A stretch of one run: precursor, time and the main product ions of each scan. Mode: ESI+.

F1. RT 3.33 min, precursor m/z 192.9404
77.041 10
105.072 19
107.050 57
108.054 8
116.969 7
122.954 8
123.026 11
135.046 100
136.045 8
148.919 11
149.022 14
149.046 9
149.093 7
152.026 10
163.028 18
165.008 8
167.035 6

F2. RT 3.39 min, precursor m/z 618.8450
246.915 5
285.953 5
329.965 7
331.955 12
333.950 5
351.953 5
353.953 5
373.964 5
393.972 38
413.976 14
415.972 10
455.989 28
457.983 10
475.996 31
477.990 51
540.004 100
541.008 14
558.014 47

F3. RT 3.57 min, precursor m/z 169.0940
84.961 100
85.966 12
86.963 6
98.062 9
98.096 10
102.972 22
124.991 7
134.016 5
140.960 4
151.024 6

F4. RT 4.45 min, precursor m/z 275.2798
88.078 45
102.093 21
106.087 63
114.917 9
117.072 8
155.066 8
168.864 8
173.076 9
186.923 7
188.971 8
212.248 10
230.250 23
231.253 10
233.261 7
255.248 7
256.264 84
257.271 19
275.278 100

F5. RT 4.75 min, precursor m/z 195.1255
98.063 10
98.978 4
107.049 48
108.854 5
116.003 9
124.114 6
135.046 100
136.049 17
151.101 6
151.124 6
152.070 6
152.952 7
171.049 6
174.976 5

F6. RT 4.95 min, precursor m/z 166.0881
79.055 8
84.961 100
85.965 7
86.956 6
91.057 7
94.076 7
102.974 20
104.057 5
112.084 7
120.082 24
123.070 7
124.089 25
131.049 8
135.066 7
147.091 9
164.119 9

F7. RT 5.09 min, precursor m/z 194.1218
76.929 7
77.039 7
90.973 5
103.954 6
105.071 6
107.051 96
108.054 11
108.960 6
135.044 100
136.050 11
137.163 4
149.046 6
150.106 6
150.979 10
158.869 4

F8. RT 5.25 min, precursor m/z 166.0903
81.090 7
83.062 9
84.960 100
91.055 12
93.071 11
95.053 8
98.058 4
102.972 8
103.058 30
117.955 5
120.082 48
124.089 17
125.074 7
125.988 9
131.058 8
141.031 7

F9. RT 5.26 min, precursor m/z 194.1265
81.071 7
84.960 8
107.051 40
107.087 5
109.069 3
135.044 100
136.048 15
150.069 3
154.946 4
166.014 5

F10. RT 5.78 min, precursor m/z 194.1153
81.937 8
84.938 4
107.049 53
130.943 4
131.044 8
132.930 4
133.097 7
134.014 4
134.098 6
135.044 100
136.050 21
137.044 5
160.925 5
194.119 5

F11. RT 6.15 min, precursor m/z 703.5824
90.979 11
128.953 7
158.967 11
166.065 5
184.076 100
185.075 12
219.090 6
230.961 6
269.088 7
299.048 6
320.882 8
380.940 5
388.881 7
425.172 8
430.796 5
437.186 6
565.540 7
574.746 6

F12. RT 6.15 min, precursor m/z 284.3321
86.959 11
94.073 6
109.064 11
128.957 9
139.002 10
140.985 14
152.108 11
152.953 10
162.954 6
203.123 8
222.902 9
229.053 13
240.123 8
284.334 100

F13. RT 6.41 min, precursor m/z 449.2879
128.951 6
139.081 5
141.056 4
142.063 4
174.951 4
184.891 19
185.884 3
223.058 4
225.038 4
235.141 6
243.115 3
306.251 5
337.167 4
447.226 3
449.287 100

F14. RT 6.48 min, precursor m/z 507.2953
128.957 9
133.086 6
158.046 14
174.953 13
180.074 12
186.890 9
200.957 10
239.125 14
265.255 9
295.123 9
304.911 9
349.235 9
358.286 7
371.164 8
390.364 8
435.280 6
438.194 15
507.297 100

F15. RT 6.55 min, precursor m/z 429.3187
90.978 18
121.030 3
128.959 3
151.026 3
158.965 8
199.111 2
226.956 3
246.849 3
301.135 3
311.292 4
320.863 2
324.333 4
369.286 3
371.273 4
385.291 2
391.176 3
427.316 3
429.319 100

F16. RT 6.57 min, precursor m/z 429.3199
90.978 7
121.101 3
125.002 3
158.018 2
158.964 20
169.035 2
182.895 3
209.120 2
226.959 3
233.186 2
291.012 3
291.111 2
311.301 6
312.300 1
314.366 2
317.167 2
427.277 4
429.319 100

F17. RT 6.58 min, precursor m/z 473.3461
86.021 3
132.105 5
133.991 5
177.073 7
184.886 5
185.059 4
200.958 13
207.116 5
207.957 4
226.879 4
250.181 5
269.244 6
315.999 6
397.340 4
415.298 3
438.276 4
471.331 9
473.346 100

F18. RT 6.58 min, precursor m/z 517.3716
105.067 4
128.959 6
196.181 5
252.268 9
264.274 32
264.926 5
265.273 4
279.091 4
282.280 10
286.989 5
297.143 5
310.836 3
315.193 4
376.311 4
378.817 5
429.303 4
515.317 4
517.370 100

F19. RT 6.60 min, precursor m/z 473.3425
128.958 11
135.005 4
163.151 7
200.956 23
257.154 6
299.136 5
320.146 8
340.362 5
374.179 6
415.300 5
429.299 7
465.330 6
470.242 8
470.279 6
470.359 6
471.202 8
471.323 6
473.347 100

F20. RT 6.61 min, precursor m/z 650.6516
95.085 4
165.096 4
190.942 3
200.947 4
226.948 3
252.271 12
254.287 3
264.271 100
265.272 20
282.284 22
292.299 8
297.165 4
297.236 4
312.341 4
352.402 4
414.786 4
470.794 3
632.633 6

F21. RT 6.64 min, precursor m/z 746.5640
81.070 5
83.087 8
86.098 7
101.057 5
109.106 10
137.133 6
184.074 100
200.952 13
226.948 8
264.269 20
265.246 7
579.536 5
603.543 16
604.539 6
605.553 86
606.554 48
607.562 13
615.549 6

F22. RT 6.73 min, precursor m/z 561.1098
205.065 42
211.094 28
216.934 31
226.952 63
240.235 51
255.136 42
330.972 35
331.219 63
346.794 44
348.911 25
384.078 33
405.191 34
505.169 34
510.146 57
559.129 28
559.319 52
559.518 82
561.109 100

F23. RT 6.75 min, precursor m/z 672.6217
98.060 6
107.972 7
126.059 6
200.950 27
213.049 6
226.954 11
253.286 6
264.269 17
303.157 6
311.291 8
367.170 7
397.180 6
400.270 6
527.832 6
541.238 7
606.405 7
669.962 7
672.630 100

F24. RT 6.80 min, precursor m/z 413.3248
107.088 7
123.083 7
136.099 6
139.113 6
162.906 8
261.145 6
277.120 4
311.294 5
371.170 4
411.331 11
413.324 100

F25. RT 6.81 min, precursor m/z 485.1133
111.006 2
118.072 2
133.078 2
151.148 2
184.072 2
228.232 3
229.234 4
281.054 3
283.263 4
284.281 2
301.056 5
301.100 3
319.061 2
343.216 2
357.062 2
363.079 2
483.362 2
485.114 100

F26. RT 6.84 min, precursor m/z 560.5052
90.975 7
173.140 6
216.948 5
218.923 8
222.905 6
226.956 11
246.913 5
247.095 6
286.996 8
326.167 4
346.747 4
352.903 6
421.223 5
473.319 6
495.302 6
513.120 9
553.875 5
560.502 100

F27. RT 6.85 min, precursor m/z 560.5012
75.048 73
122.942 49
158.973 60
197.083 55
200.958 100
209.154 40
226.954 89
252.879 47
267.768 40
348.146 40
357.133 51
362.002 58
430.296 45
500.324 52
503.334 48
542.503 48
557.377 93
557.588 53

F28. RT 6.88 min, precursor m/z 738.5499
90.978 11
129.956 6
184.075 100
185.083 14
226.953 15
280.241 7
294.871 6
295.152 8
422.829 7
536.245 6
556.495 12
576.498 9
672.628 35
673.509 14
673.634 22
692.500 10
735.491 16
738.550 83

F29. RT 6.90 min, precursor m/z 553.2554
90.978 12
113.133 6
158.962 11
184.075 8
216.971 7
226.057 6
252.272 14
264.269 57
265.278 7
282.288 7
289.215 6
451.300 6
550.384 7
550.580 7
550.631 88
551.407 7
551.632 50
553.256 100

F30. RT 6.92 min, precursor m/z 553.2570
90.975 9
179.069 8
216.923 9
252.147 7
252.269 19
253.271 21
254.252 10
264.268 47
265.275 23
298.350 17
351.166 7
419.181 11
486.111 7
550.378 10
550.631 100
551.270 10
551.623 54
553.258 99

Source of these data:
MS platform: maXis
Run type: blank
Method: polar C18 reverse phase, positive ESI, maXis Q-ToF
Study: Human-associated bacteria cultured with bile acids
